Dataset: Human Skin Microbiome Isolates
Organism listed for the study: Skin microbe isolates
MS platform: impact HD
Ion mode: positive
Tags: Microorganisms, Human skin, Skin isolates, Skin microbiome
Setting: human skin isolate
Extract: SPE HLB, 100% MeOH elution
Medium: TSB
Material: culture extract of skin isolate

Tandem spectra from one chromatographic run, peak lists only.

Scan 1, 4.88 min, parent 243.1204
m/z: 70.0324 98.0285 98.9465 102.9396 116.9589 118.0389 120.0539 124.0583 126.0559 134.9716 152.9833 154.0511
rel_int: 0.059 0.061 1.000 0.061 0.256 0.040 0.159 0.051 0.038 0.159 0.046 0.127

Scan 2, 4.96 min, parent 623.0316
m/z: 125.9664 269.9233 287.9354 289.9316 290.9149 291.9271 309.9405 311.9371 329.9467 331.9438 351.9503 352.9356 353.9479 373.9559 393.9632 395.9606 413.9709 415.9666 455.9833 457.9790 475.9893 477.9846 478.9840 540.0034 541.0059 558.0145 559.0169 623.0311
rel_int: 0.044 0.061 0.040 0.090 0.047 0.046 0.038 0.036 0.040 0.140 0.096 0.045 0.054 0.053 0.241 0.047 0.175 0.126 0.240 0.073 0.254 0.403 0.039 1.000 0.111 0.333 0.045 0.972

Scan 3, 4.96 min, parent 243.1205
m/z: 70.0314 91.0226 98.0313 98.9465 102.9387 116.9592 120.0541 124.0641 134.9698 154.0513 172.0899 172.9208
rel_int: 0.080 0.057 0.121 1.000 0.072 0.190 0.194 0.103 0.084 0.299 0.087 0.049

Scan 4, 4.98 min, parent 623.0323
m/z: 125.9660 269.9238 274.9195 287.9346 289.9303 290.9155 291.9267 311.9368 329.9478 331.9441 333.9391 351.9505 352.9373 353.9468 373.9558 393.9633 395.9579 413.9709 415.9661 455.9823 457.9784 475.9884 477.9853 478.9862 540.0034 541.0057 558.0144 623.0317
rel_int: 0.041 0.068 0.042 0.047 0.089 0.048 0.052 0.046 0.053 0.168 0.050 0.105 0.041 0.056 0.044 0.261 0.050 0.155 0.154 0.219 0.067 0.246 0.420 0.043 1.000 0.108 0.328 0.934

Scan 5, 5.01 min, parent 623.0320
m/z: 125.9658 247.9179 269.9233 274.9190 287.9345 289.9301 290.9161 291.9270 329.9485 331.9435 333.9397 351.9517 353.9469 373.9572 391.9674 393.9641 395.9587 413.9713 415.9663 455.9826 457.9771 475.9893 477.9855 478.9850 540.0038 541.0052 558.0143 623.0317
rel_int: 0.058 0.039 0.060 0.046 0.044 0.080 0.058 0.050 0.048 0.136 0.060 0.095 0.046 0.041 0.041 0.251 0.055 0.177 0.132 0.203 0.075 0.278 0.417 0.044 1.000 0.113 0.361 0.922

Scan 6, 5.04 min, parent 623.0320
m/z: 125.9658 269.9222 287.9355 289.9306 290.9152 291.9260 309.9420 329.9479 331.9435 333.9388 349.9559 351.9517 353.9460 373.9565 391.9687 393.9638 395.9603 413.9710 415.9660 455.9836 457.9782 475.9889 477.9856 540.0041 541.0059 558.0151 559.0205 623.0314
rel_int: 0.055 0.057 0.046 0.083 0.054 0.046 0.040 0.049 0.166 0.047 0.034 0.116 0.053 0.048 0.034 0.263 0.041 0.165 0.152 0.207 0.069 0.250 0.403 1.000 0.097 0.331 0.036 0.903

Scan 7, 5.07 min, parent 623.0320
m/z: 125.9660 269.9250 274.9205 287.9352 289.9313 290.9149 291.9262 311.9370 329.9493 331.9437 333.9392 351.9502 353.9489 373.9561 391.9666 393.9635 395.9590 413.9709 415.9658 455.9836 457.9795 475.9894 477.9857 478.9834 540.0039 541.0063 558.0150 623.0318
rel_int: 0.050 0.044 0.038 0.037 0.077 0.038 0.043 0.037 0.042 0.130 0.047 0.099 0.057 0.052 0.036 0.250 0.041 0.163 0.149 0.197 0.076 0.252 0.406 0.044 1.000 0.105 0.310 0.948

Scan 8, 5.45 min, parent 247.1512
m/z: 120.0551 124.0614 125.0646 148.0646 149.0628 154.0493 165.0921
rel_int: 0.189 1.000 0.067 0.109 0.048 0.163 0.049

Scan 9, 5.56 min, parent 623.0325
m/z: 247.9184 269.9240 287.9346 289.9305 290.9163 291.9279 329.9483 331.9443 333.9388 351.9519 352.9368 353.9459 373.9557 391.9685 393.9637 395.9603 413.9716 415.9673 455.9823 457.9792 475.9898 477.9854 478.9826 540.0045 541.0050 558.0150 559.0162 623.0313
rel_int: 0.043 0.062 0.041 0.089 0.056 0.042 0.047 0.144 0.048 0.110 0.040 0.062 0.059 0.043 0.267 0.051 0.164 0.134 0.219 0.064 0.243 0.416 0.042 1.000 0.110 0.312 0.043 0.873

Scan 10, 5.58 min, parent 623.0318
m/z: 245.9231 269.9236 287.9340 289.9319 290.9137 291.9258 311.9360 329.9467 331.9445 333.9395 351.9515 352.9335 353.9468 373.9565 393.9627 395.9592 411.9761 413.9699 415.9661 455.9827 457.9794 475.9889 477.9850 540.0034 541.0062 558.0164 559.0165 623.0314
rel_int: 0.046 0.052 0.049 0.088 0.043 0.051 0.049 0.047 0.166 0.046 0.099 0.044 0.063 0.043 0.290 0.049 0.041 0.161 0.159 0.222 0.075 0.246 0.438 1.000 0.113 0.367 0.042 0.984

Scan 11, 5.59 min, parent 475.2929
m/z: 174.9932 251.0318 252.0345 307.0978 308.1012 363.1627 364.1674 365.1732 419.2293
rel_int: 0.022 1.000 0.133 0.843 0.136 0.574 0.157 0.022 0.059

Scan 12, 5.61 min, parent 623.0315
m/z: 125.9668 269.9222 274.9191 287.9350 289.9298 290.9153 291.9263 309.9394 329.9485 331.9442 333.9393 351.9517 352.9346 353.9461 373.9562 393.9635 411.9758 413.9700 415.9650 455.9819 457.9779 475.9895 477.9856 478.9782 540.0035 541.0054 558.0142 623.0315
rel_int: 0.045 0.061 0.038 0.047 0.097 0.049 0.052 0.049 0.044 0.147 0.039 0.095 0.044 0.053 0.046 0.243 0.038 0.158 0.145 0.204 0.078 0.257 0.396 0.043 1.000 0.107 0.340 0.900

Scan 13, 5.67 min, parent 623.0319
m/z: 125.9662 245.9219 287.9359 289.9308 290.9143 291.9257 331.9452 349.9557 351.9524 353.9467 373.9576 393.9642 395.9604 413.9705 415.9668 455.9831 457.9790 475.9890 477.9850 478.9836 540.0040 541.0060 558.0154 559.0177 623.0325
rel_int: 0.041 0.037 0.037 0.073 0.041 0.041 0.102 0.035 0.074 0.064 0.053 0.214 0.045 0.136 0.115 0.193 0.071 0.234 0.386 0.057 0.967 0.097 0.327 0.038 1.000

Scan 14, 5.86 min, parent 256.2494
m/z: 74.0277 88.0446 102.0628 104.9656 116.0812 256.2487
rel_int: 0.051 0.173 0.194 0.042 0.060 1.000

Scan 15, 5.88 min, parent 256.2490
m/z: 102.0630 256.2484
rel_int: 0.190 1.000

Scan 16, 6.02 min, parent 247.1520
m/z: 83.0297 98.0304 107.0319 120.0530 124.0610 125.0653 148.0643 153.0453 154.0515 165.0918
rel_int: 0.040 0.042 0.076 0.114 1.000 0.072 0.231 0.040 0.087 0.148

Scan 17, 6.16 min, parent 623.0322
m/z: 125.9655 269.9236 274.9192 287.9353 289.9317 290.9160 291.9258 311.9377 329.9492 331.9445 333.9407 351.9511 352.9347 353.9480 373.9570 393.9639 395.9595 413.9713 415.9667 455.9839 457.9784 475.9890 477.9850 478.9821 540.0046 541.0059 558.0154 623.0320
rel_int: 0.042 0.056 0.042 0.053 0.100 0.043 0.049 0.052 0.052 0.149 0.053 0.111 0.038 0.062 0.044 0.252 0.066 0.174 0.155 0.205 0.072 0.248 0.421 0.041 1.000 0.124 0.329 0.833

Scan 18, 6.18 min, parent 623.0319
m/z: 125.9661 269.9230 274.9182 287.9347 289.9294 290.9158 291.9248 311.9380 331.9437 333.9442 351.9522 352.9390 353.9472 373.9564 391.9660 393.9636 395.9588 413.9718 415.9654 455.9830 457.9799 475.9907 477.9845 478.9857 540.0043 541.0069 558.0144 623.0320
rel_int: 0.042 0.067 0.037 0.047 0.091 0.046 0.042 0.050 0.157 0.041 0.116 0.041 0.039 0.037 0.038 0.262 0.038 0.174 0.150 0.190 0.068 0.239 0.362 0.044 1.000 0.102 0.364 0.904

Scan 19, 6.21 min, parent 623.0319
m/z: 269.9225 287.9356 289.9305 290.9156 291.9280 329.9491 331.9432 333.9374 349.9569 351.9507 352.9364 353.9481 373.9562 391.9686 393.9623 395.9587 413.9711 415.9664 416.9530 455.9830 457.9796 475.9908 477.9851 478.9865 540.0035 541.0052 558.0150 623.0317
rel_int: 0.069 0.054 0.090 0.055 0.041 0.048 0.168 0.038 0.037 0.095 0.040 0.058 0.057 0.037 0.231 0.050 0.138 0.135 0.043 0.219 0.068 0.220 0.396 0.047 1.000 0.098 0.310 0.894

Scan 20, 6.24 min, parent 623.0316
m/z: 125.9658 247.9180 269.9230 287.9366 289.9315 290.9144 291.9272 309.9406 311.9365 329.9461 331.9432 333.9425 351.9497 353.9469 373.9565 393.9636 395.9595 413.9700 415.9680 455.9825 457.9794 475.9890 477.9856 478.9816 540.0040 541.0065 558.0148 623.0316
rel_int: 0.048 0.041 0.051 0.050 0.077 0.069 0.059 0.042 0.041 0.043 0.146 0.048 0.112 0.058 0.048 0.225 0.057 0.169 0.149 0.224 0.053 0.239 0.378 0.046 1.000 0.104 0.323 0.887

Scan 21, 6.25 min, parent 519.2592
m/z: 516.3923 517.3830 519.2581
rel_int: 0.029 0.026 1.000

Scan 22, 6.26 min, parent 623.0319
m/z: 125.9663 245.9223 269.9236 274.9201 287.9330 289.9325 290.9155 291.9268 309.9426 329.9486 331.9437 349.9534 351.9501 353.9451 373.9567 391.9671 393.9626 411.9783 413.9708 415.9654 455.9829 457.9816 475.9888 477.9851 540.0039 541.0058 558.0153 623.0320
rel_int: 0.058 0.047 0.068 0.040 0.053 0.095 0.058 0.073 0.048 0.058 0.166 0.042 0.094 0.052 0.055 0.042 0.272 0.040 0.176 0.140 0.184 0.078 0.264 0.406 1.000 0.087 0.360 0.877

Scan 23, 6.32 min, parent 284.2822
m/z: 74.0272 88.0448 102.0622 116.0803 282.2102 284.2830
rel_int: 0.039 0.051 0.144 0.071 0.041 1.000

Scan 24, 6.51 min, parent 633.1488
m/z: 104.9641 184.8682 214.9505 226.8605 633.1500
rel_int: 0.037 0.052 0.064 0.060 1.000

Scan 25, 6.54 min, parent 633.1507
m/z: 184.8715 214.9535 225.0500 286.9887 299.0573 301.0471 329.2298 346.7826 356.0587 357.0555 361.0143 633.1488
rel_int: 0.060 0.026 0.016 0.024 0.021 0.015 0.021 0.017 0.024 0.030 0.017 1.000

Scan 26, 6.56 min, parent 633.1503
m/z: 92.0309 184.8691 223.0491 225.0288 267.9852 284.9970 286.9984 299.0492 300.0482 329.2335 355.0619 356.0644 357.0583 631.4915 633.1492
rel_int: 0.015 0.040 0.035 0.023 0.021 0.033 0.016 0.018 0.018 0.120 0.021 0.017 0.030 0.026 1.000

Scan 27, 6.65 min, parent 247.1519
m/z: 83.0294 98.0284 107.0334 124.0615 125.0639 148.0626 154.0514 165.0930
rel_int: 0.046 0.027 0.138 1.000 0.051 0.293 0.026 0.040

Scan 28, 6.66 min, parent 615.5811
m/z: 64.9431 184.8695 200.9379 252.8655 329.2329 330.2406 499.0049 613.3506 613.4359 615.5794
rel_int: 0.052 0.104 0.042 0.048 0.084 0.032 0.032 0.091 0.038 1.000

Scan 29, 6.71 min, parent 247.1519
m/z: 70.0295 83.0291 107.0329 124.0615 125.0619 148.0635 154.0474 165.0923
rel_int: 0.023 0.076 0.076 1.000 0.029 0.359 0.034 0.130

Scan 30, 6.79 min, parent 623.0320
m/z: 248.9636 269.9237 287.9351 289.9312 290.9146 329.9509 331.9425 349.9549 351.9515 353.9479 373.9569 393.9647 395.9588 411.9747 413.9705 415.9659 455.9817 457.9787 475.9901 477.9854 540.0029 541.0059 558.0132 623.0318
rel_int: 0.037 0.051 0.044 0.056 0.055 0.043 0.127 0.037 0.079 0.040 0.044 0.212 0.037 0.041 0.143 0.148 0.201 0.053 0.196 0.353 0.957 0.096 0.318 1.000

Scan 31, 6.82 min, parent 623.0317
m/z: 125.9652 248.9690 287.9331 289.9299 290.9140 311.9422 331.9423 333.9388 349.9539 351.9512 352.9368 353.9463 373.9582 393.9639 395.9610 413.9732 415.9651 455.9849 457.9790 475.9902 477.9864 478.9804 540.0040 541.0079 558.0157 623.0315
rel_int: 0.049 0.038 0.042 0.099 0.040 0.044 0.126 0.050 0.044 0.120 0.039 0.072 0.038 0.221 0.067 0.136 0.169 0.214 0.073 0.248 0.406 0.043 1.000 0.106 0.324 0.954

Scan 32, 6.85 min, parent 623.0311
m/z: 125.9656 184.8688 287.9336 289.9323 290.9161 292.9122 309.9401 311.9383 331.9436 349.9558 351.9509 353.9478 391.9689 393.9625 395.9572 413.9704 415.9669 455.9834 457.9781 475.9906 477.9854 478.9806 540.0037 541.0067 558.0143 623.0311
rel_int: 0.038 0.041 0.049 0.052 0.054 0.038 0.046 0.056 0.107 0.038 0.092 0.056 0.039 0.178 0.064 0.143 0.130 0.173 0.063 0.203 0.286 0.041 1.000 0.098 0.304 0.967

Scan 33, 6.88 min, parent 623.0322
m/z: 125.9650 184.8695 269.9235 287.9395 289.9318 290.9181 291.9259 309.9418 329.9471 331.9444 333.9412 349.9567 351.9495 352.9344 353.9439 373.9585 393.9636 413.9708 415.9649 455.9825 475.9903 477.9842 478.9919 540.0043 541.0060 558.0138 559.0161 623.0316
rel_int: 0.053 0.043 0.046 0.045 0.089 0.043 0.056 0.045 0.051 0.155 0.050 0.046 0.099 0.051 0.049 0.061 0.271 0.165 0.142 0.181 0.217 0.440 0.041 1.000 0.124 0.371 0.053 0.973

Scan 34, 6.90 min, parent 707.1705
m/z: 172.9563 214.9495 223.0461 228.9671 240.9532 301.0539 334.8619 355.0613 356.0598 357.0652 361.0232 495.2652 496.2618 519.2573 551.3297 552.3237 553.3315 607.3931 663.4589 705.3798 705.4653 707.1704
rel_int: 0.015 0.025 0.013 0.010 0.010 0.022 0.010 0.035 0.026 0.012 0.012 0.040 0.019 0.010 0.034 0.018 0.011 0.019 0.014 0.013 0.012 1.000

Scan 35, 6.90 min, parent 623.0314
m/z: 184.8695 267.9277 269.9229 289.9299 290.9166 291.9265 309.9391 331.9437 351.9542 353.9446 373.9546 391.9648 393.9635 395.9581 413.9704 415.9671 455.9841 457.9821 475.9888 477.9839 478.9833 540.0037 541.0062 558.0156 623.0316
rel_int: 0.058 0.040 0.057 0.080 0.048 0.065 0.043 0.125 0.101 0.043 0.043 0.043 0.238 0.059 0.138 0.159 0.215 0.070 0.197 0.394 0.042 0.992 0.088 0.359 1.000

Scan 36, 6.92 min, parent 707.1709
m/z: 104.9627 172.9606 184.8707 200.9332 214.9468 346.7770 355.0651 439.1941 440.1953 495.2632 551.3279 552.3320 607.3937 608.3996 609.4007 663.4536 664.4520 705.5071 707.1699
rel_int: 0.055 0.027 0.044 0.035 0.041 0.022 0.038 0.030 0.021 0.094 0.074 0.029 0.098 0.029 0.022 0.077 0.030 0.041 1.000

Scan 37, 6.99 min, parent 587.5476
m/z: 128.9285 172.9590 184.8710 191.0144 214.9493 240.9540 252.8607 266.8757 385.1745 441.2957 519.2587 520.2621 521.2600 585.4318 587.5483
rel_int: 0.015 0.032 0.021 0.015 0.019 0.016 0.016 0.016 0.015 0.015 0.451 0.129 0.023 0.014 1.000

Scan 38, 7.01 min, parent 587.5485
m/z: 104.9638 172.9574 184.8675 226.9351 346.7783 437.1895 519.2614 520.2605 521.2601 545.0123 558.0120 584.3974 585.3450 585.4605 587.5475
rel_int: 0.021 0.017 0.044 0.013 0.012 0.014 0.341 0.104 0.021 0.012 0.012 0.012 0.012 0.026 1.000

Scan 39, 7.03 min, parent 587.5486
m/z: 90.9475 128.9284 172.9581 184.8706 186.9753 214.9485 242.8307 252.8633 266.8757 284.7989 310.2977 346.7772 519.2593 520.2631 521.2603 522.2691 584.3099 584.4769 584.8759 585.3127 585.4110 585.4902 585.5334 587.5474
rel_int: 0.014 0.010 0.015 0.027 0.017 0.014 0.013 0.009 0.008 0.013 0.009 0.008 0.243 0.102 0.008 0.010 0.008 0.008 0.010 0.012 0.013 0.011 0.008 1.000

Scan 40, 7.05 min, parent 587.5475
m/z: 90.9476 104.9629 184.8711 200.9328 266.8805 346.7780 519.2590 520.2585 521.2633 585.4384 585.5328 587.5478
rel_int: 0.010 0.008 0.019 0.010 0.006 0.008 0.203 0.089 0.013 0.013 0.014 1.000

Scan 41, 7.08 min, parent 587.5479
m/z: 80.9168 90.9463 104.9636 158.9436 172.9575 184.8684 200.9338 209.0610 346.7747 519.1969 519.2603 520.2627 527.4293 584.3033 585.4457 587.5475
rel_int: 0.006 0.006 0.010 0.006 0.012 0.020 0.012 0.007 0.011 0.006 0.175 0.054 0.006 0.006 0.014 1.000

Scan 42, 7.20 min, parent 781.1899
m/z: 116.1150 124.0602 172.9596 184.8698 188.9520 228.9683 356.0627 587.5429 781.1912
rel_int: 0.025 0.035 0.035 0.025 0.028 0.037 0.033 0.042 1.000

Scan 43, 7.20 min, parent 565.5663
m/z: 104.9622 172.9601 181.0652 184.8681 186.9785 214.9485 240.9499 281.2819 282.2671 283.2697 284.2873 284.8021 298.9771 299.2937 300.2970 309.3152 310.2994 311.3057 327.3279 328.3298 562.3114 562.3673 563.3852 565.5623
rel_int: 0.057 0.078 0.035 0.137 0.034 0.044 0.051 0.161 0.692 0.205 0.066 0.051 0.044 0.105 0.051 0.124 1.000 0.250 0.097 0.046 0.040 0.061 0.049 0.074

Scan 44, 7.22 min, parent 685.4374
m/z: 519.2553 685.4371
rel_int: 0.007 1.000

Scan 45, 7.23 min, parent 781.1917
m/z: 116.1148 196.9755 223.0482 224.0474 240.9525 301.0471 355.0558 356.0609 359.0217 373.1067 429.0838 781.1891
rel_int: 0.012 0.021 0.014 0.017 0.018 0.018 0.027 0.020 0.016 0.013 0.014 1.000

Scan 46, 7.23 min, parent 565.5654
m/z: 104.9631 158.9433 172.9626 184.8687 267.2586 281.2773 282.2674 283.2704 284.2850 299.2927 300.2980 309.3150 310.3005 311.3016 327.3253 328.3317
rel_int: 0.048 0.049 0.061 0.131 0.043 0.091 1.000 0.218 0.049 0.177 0.036 0.168 0.983 0.167 0.135 0.047

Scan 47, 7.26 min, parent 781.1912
m/z: 90.9452 104.9649 116.1158 214.9496 225.0462 265.1362 266.8752 284.7978 284.9882 355.0714 356.0575 357.0578 360.0198 429.0858 519.2655 700.0044 779.5724 781.1913
rel_int: 0.017 0.015 0.065 0.016 0.023 0.014 0.014 0.020 0.015 0.025 0.019 0.039 0.015 0.019 0.020 0.016 0.014 1.000

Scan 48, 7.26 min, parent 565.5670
m/z: 104.9647 123.0171 172.9586 184.8666 185.8679 214.9500 267.2552 281.2807 282.2657 283.2714 284.2902 284.8000 299.2950 309.3147 310.3000 311.3032 327.3270 328.3320 563.2957 563.3797
rel_int: 0.082 0.037 0.097 0.146 0.040 0.080 0.036 0.188 1.000 0.266 0.041 0.039 0.142 0.157 0.951 0.213 0.135 0.046 0.043 0.060

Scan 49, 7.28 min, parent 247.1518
m/z: 83.0285 107.0320 124.0610 125.0632 148.0631 165.0932
rel_int: 0.028 0.118 1.000 0.047 0.243 0.064

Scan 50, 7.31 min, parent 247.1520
m/z: 66.0003 83.0292 107.0311 124.0611 125.0660 148.0631 165.0907 189.0942
rel_int: 0.038 0.028 0.077 1.000 0.042 0.201 0.146 0.025

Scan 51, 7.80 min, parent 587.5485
m/z: 104.9661 158.9421 172.9581 184.8706 186.9756 200.9336 205.0261 209.9281 221.9564 254.9688 371.1547 437.1830 497.2749 519.2587 520.2611 521.2691 585.4457 585.5222 587.5475
rel_int: 0.029 0.015 0.021 0.019 0.014 0.014 0.011 0.013 0.011 0.011 0.010 0.012 0.010 0.407 0.180 0.020 0.014 0.021 1.000
